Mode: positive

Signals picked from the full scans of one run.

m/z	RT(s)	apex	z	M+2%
367.155	456	3.0e1	-	-
508.373	456	2.7e1	-	-
259.200	456	1.9e1	-	-
507.361	456	7.1e1	-	-
171.102	456	2.4e1	-	-
736.375	456	2.2e1	-	-
177.125	457	7.1e1	-	-
213.148	457	6.3e1	-	-
362.286	457	4.3e1	-	-
712.397	457	3.5e1	-	-
167.141	457	3.5e1	-	-
685.444	457	3.4e1	-	-
135.116	457	3.4e1	-	-
133.102	457	3.3e1	-	-
1097.536	457	3.0e1	-	-
313.237	457	1.8e1	-	-
389.159	457	3.6e1	-	-
348.272	457	2.8e1	-	-
308.085	457	2.8e1	-	-
376.304	458	5.4e1	-	-
598.309	459	2.1e1	-	-
599.315	459	2.0e1	-	-
130.968	461	4.8e1	-	-
269.082	462	7.7e1	-	-
137.133	462	2.2e1	-	-
483.228	463	7.6e1	-	-
197.152	463	6.8e1	-	-
237.143	463	4.4e1	-	-
137.129	463	2.2e1	-	-
566.314	463	1.7e1	-	-
271.087	464	3.9e1	-	-
186.958	466	3.9e1	-	-
141.962	469	4.3e1	-	-
186.955	470	3.8e1	-	-
154.989	470	1.8e1	-	-
139.994	473	1.8e1	-	-
111.984	476	2.7e1	-	-
141.959	477	4.9e1	-	-
186.957	478	4.4e1	-	-
112.014	479	3.5e1	-	-
128.951	480	5.9e1	-	-
169.976	480	1.8e1	-	-
115.963	481	2.5e1	-	-
1463.788	481	2.5e1	-	-
1461.349	483	3.5e1	-	-
545.211	485	4.4e1	-	-
186.954	486	4.6e1	-	-
169.980	486	1.9e1	-	-
546.215	486	2.1e1	-	-
557.162	486	1.8e1	-	-
505.224	487	6.7e1	-	-
545.220	487	4.9e1	-	-
576.144	487	4.7e1	1	-
393.105	487	6.2e1	-	-
139.987	488	1.9e1	-	-
186.958	493	3.5e1	-	-
100.507	495	1.7e1	-	-
139.992	495	2.0e1	-	-
154.993	497	1.9e1	-	-
169.977	498	2.3e1	-	-
141.960	500	4.3e1	-	-
110.016	500	2.4e1	-	-
115.965	503	2.3e1	-	-
181.120	504	3.0e1	-	-
111.983	504	2.4e1	-	-
139.987	505	1.9e1	-	-
169.978	506	1.8e1	-	-
186.961	512	4.2e1	-	-
154.990	513	1.8e1	-	-
141.961	515	3.8e1	-	-
139.990	516	2.2e1	-	-
110.017	517	2.6e1	-	-
265.108	518	2.9e1	-	-
113.964	519	6.2e1	-	-
141.958	520	3.8e1	-	-
139.991	520	1.7e1	-	-
115.963	521	2.3e1	-	-
265.104	522	5.1e1	-	-
186.955	524	3.9e1	-	-
111.982	525	1.9e1	-	-
141.959	532	4.6e1	-	-
275.197	532	1.7e1	-	-
111.983	534	2.6e1	-	-
139.989	536	2.2e1	-	-
275.201	537	2.6e1	-	-
111.518	537	1.7e1	-	-
128.952	541	4.2e1	-	-
186.954	541	3.8e1	-	-
389.182	543	4.6e1	-	-
404.203	544	7.3e1	-	-
466.215	544	5.6e1	-	-
281.102	544	3.4e1	-	-
419.224	545	5.2e1	-	-
486.096	546	3.3e1	-	-
405.200	546	2.6e1	-	-
475.242	548	2.0e1	-	-
115.964	548	1.8e1	-	-
797.340	549	2.0e1	-	-
128.949	550	3.8e1	-	-
440.091	550	1.8e1	-	-
267.119	551	7.5e1	-	-
474.247	551	7.4e1	1	-
466.220	551	6.2e1	-	-
281.099	551	3.5e1	-	-
467.237	551	3.1e1	-	-
488.260	551	2.4e1	-	-
369.166	552	3.6e1	-	-
405.209	552	3.8e1	-	-
434.243	553	2.0e1	-	-
128.952	554	4.6e1	-	-
111.984	554	1.9e1	-	-
1461.797	555	1.9e1	-	-
186.955	556	3.7e1	-	-
241.881	556	1.9e1	-	-
241.884	558	1.7e1	-	-
139.985	562	2.6e1	-	-
186.955	563	3.8e1	-	-
141.958	563	4.2e1	-	-
139.989	565	2.0e1	-	-
186.960	566	4.8e1	-	-
110.016	568	2.8e1	-	-
154.990	568	1.8e1	-	-
130.965	568	4.2e1	-	-
112.015	569	4.8e1	-	-
139.990	571	2.6e1	-	-
128.951	573	4.4e1	-	-
115.964	575	2.3e1	-	-
316.278	575	1.9e1	-	-
139.988	577	2.3e1	-	-
100.506	578	2.1e1	-	-
194.112	578	1.7e1	-	-
111.518	579	2.0e1	-	-
113.964	582	5.8e1	-	-
1179.613	582	2.2e1	-	-
1191.360	582	1.7e1	-	-
943.466	582	2.2e1	-	-
953.291	584	2.0e1	-	-
194.115	585	2.3e1	-	-
186.960	585	3.7e1	-	-
111.987	585	2.0e1	-	-
100.508	587	2.5e1	-	-
184.983	587	1.8e1	-	-
141.956	587	3.4e1	-	-
183.079	589	5.7e1	-	-
130.967	589	4.6e1	-	-
154.991	589	1.8e1	-	-
110.017	590	3.0e1	-	-
1191.372	590	2.0e1	-	-
100.506	591	2.2e1	-	-
1179.886	592	2.0e1	-	-
943.887	593	2.0e1	-	-
111.985	593	1.8e1	-	-
943.491	593	1.7e1	1	-
1179.373	594	2.5e1	-	-
1179.120	594	2.3e1	1	-
186.959	594	3.6e1	-	-
953.484	594	2.1e1	-	-
1191.608	594	1.9e1	-	-
943.696	594	1.8e1	-	-
944.081	595	1.7e1	-	-
186.955	598	2.9e1	-	-
415.209	600	3.4e1	-	-
461.279	600	2.0e1	-	-
318.297	600	3.0e1	-	-
139.988	600	2.9e1	-	-
446.254	601	2.4e1	-	-
112.015	602	5.8e1	-	-
186.959	603	3.3e1	-	-
184.986	604	2.1e1	-	-
115.964	604	2.4e1	-	-
128.951	605	3.7e1	-	-
360.313	605	3.2e1	-	-
460.269	606	3.7e1	-	-
130.965	606	4.8e1	-	-
141.961	606	3.7e1	-	-
141.959	607	3.8e1	-	-
415.204	608	4.3e1	-	-
111.982	608	1.7e1	-	-
318.301	608	2.1e1	-	-
186.957	611	3.1e1	-	-
338.236	612	3.1e1	-	-
113.966	612	4.4e1	-	-
498.310	613	5.5e1	-	-
135.114	613	2.4e1	-	-
660.362	613	5.8e1	-	-
111.519	613	1.7e1	-	-
346.295	614	6.3e1	-	-
677.372	614	4.3e1	-	-
318.300	614	3.7e1	-	-
733.288	614	2.4e1	-	-
368.640	614	2.1e1	-	-
661.373	614	2.0e1	-	-
366.145	614	4.6e1	2	-
571.239	614	3.0e1	-	-
243.208	614	2.3e1	-	-
336.259	614	2.2e1	-	-
360.303	615	6.7e1	-	-
346.289	615	5.7e1	-	-
367.644	615	3.2e1	-	-
573.234	615	2.1e1	-	-
